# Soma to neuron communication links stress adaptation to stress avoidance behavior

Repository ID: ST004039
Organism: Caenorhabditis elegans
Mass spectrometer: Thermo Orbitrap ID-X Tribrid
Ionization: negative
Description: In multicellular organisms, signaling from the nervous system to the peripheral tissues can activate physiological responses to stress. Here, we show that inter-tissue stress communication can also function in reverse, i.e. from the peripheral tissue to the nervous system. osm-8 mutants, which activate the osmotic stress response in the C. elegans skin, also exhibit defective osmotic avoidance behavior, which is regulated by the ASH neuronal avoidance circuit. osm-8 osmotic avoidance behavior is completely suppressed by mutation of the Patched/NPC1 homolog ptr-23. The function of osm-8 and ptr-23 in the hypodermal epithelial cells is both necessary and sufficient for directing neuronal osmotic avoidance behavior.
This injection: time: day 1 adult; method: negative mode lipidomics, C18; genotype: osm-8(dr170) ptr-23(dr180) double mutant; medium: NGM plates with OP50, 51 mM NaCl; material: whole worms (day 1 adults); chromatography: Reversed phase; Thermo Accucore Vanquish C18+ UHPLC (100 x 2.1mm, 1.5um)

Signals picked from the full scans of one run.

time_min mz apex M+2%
8.42 876.575 1.3e5 -
8.42 573.327 4.5e4 -
8.44 970.577 2.8e5 -
8.44 577.233 1.4e5 -
8.44 637.254 9.3e4 -
8.44 448.226 4.9e4 -
8.44 297.098 4.5e4 -
8.47 684.460 2.4e5 -
8.47 891.549 6.5e4 -
8.47 545.260 6.3e4 -
8.47 888.517 6.0e4 -
8.47 402.221 4.5e4 -
8.47 478.237 4.4e4 -
8.49 313.078 2.2e5 -
8.49 874.559 1.1e5 -
8.49 397.223 7.5e4 -
8.49 297.047 6.6e4 -
8.49 284.122 5.7e4 -
8.49 571.275 4.5e4 -
8.52 758.533 2.0e5 -
8.52 792.518 6.2e4 -
8.54 683.465 6.4e4 -
8.54 314.078 5.6e4 -
8.54 507.478 5.4e4 -
8.57 883.531 2.0e5 -
8.57 469.389 1.0e5 -
8.57 786.507 6.5e4 -
8.59 770.497 1.3e5 -
8.59 648.445 1.3e5 -
8.59 396.218 7.3e4 -
8.59 543.281 4.9e4 -
8.62 672.460 1.7e5 -
8.62 882.546 1.1e5 -
8.62 758.498 8.4e4 -
8.62 367.358 8.3e4 -
8.62 257.240 6.9e4 -
8.62 491.213 4.9e4 -
8.65 796.512 2.0e5 -
8.65 778.502 1.2e5 -
8.65 716.487 7.7e4 -
8.65 274.101 6.1e4 -
8.65 302.169 5.5e4 -
8.65 779.590 4.8e4 -
8.65 362.190 4.6e4 -
8.65 270.215 4.4e4 -
8.67 839.440 1.6e5 -
8.67 314.010 6.6e4 -
8.70 721.481 2.2e5 -
8.70 671.465 1.4e5 -
8.70 345.119 5.7e4 -
8.70 331.212 5.0e4 -
8.70 563.271 4.6e4 -
8.70 405.249 4.5e4 -
8.72 710.475 4.1e5 -
8.72 415.306 5.6e4 -
8.75 841.568 8.5e4 -
8.75 369.228 6.8e4 -
8.75 591.302 6.7e4 -
8.77 759.496 1.6e5 -
8.77 946.577 1.1e5 -
8.77 509.260 4.9e4 -
8.80 932.562 2.3e5 -
8.80 859.532 1.2e5 -
8.80 719.486 6.0e4 -
8.80 573.328 5.6e4 -
8.80 469.353 5.0e4 -
8.82 577.233 2.1e5 -
8.82 637.254 1.8e5 -
8.82 399.275 8.7e4 -
8.82 411.311 7.5e4 -
8.82 634.445 6.2e4 -
8.82 376.169 5.8e4 -
8.82 455.301 5.1e4 -
8.82 469.280 4.9e4 -
8.85 836.543 1.7e5 -
8.85 479.374 1.1e5 -
8.85 814.537 9.8e4 -
8.85 487.291 8.1e4 -
8.85 776.521 5.9e4 -
8.87 340.293 6.6e4 -
8.87 853.534 6.0e4 -
8.87 934.569 5.9e4 -
8.87 273.978 5.7e4 -
8.87 289.992 5.0e4 -
8.87 541.374 4.5e4 -
8.90 469.389 3.4e5 -
8.90 473.384 1.6e5 -
8.90 822.528 1.4e5 -
8.90 399.166 8.0e4 -
8.92 760.549 2.4e5 -
8.92 764.522 5.8e4 -
8.92 284.122 4.9e4 -
8.95 722.479 2.3e5 -
8.95 403.161 6.3e4 -
8.95 323.150 5.3e4 -
8.95 381.301 4.5e4 -
8.98 876.574 4.0e5 24
8.98 750.528 2.6e5 -
8.98 862.558 5.6e4 -
9.00 671.465 1.6e5 -
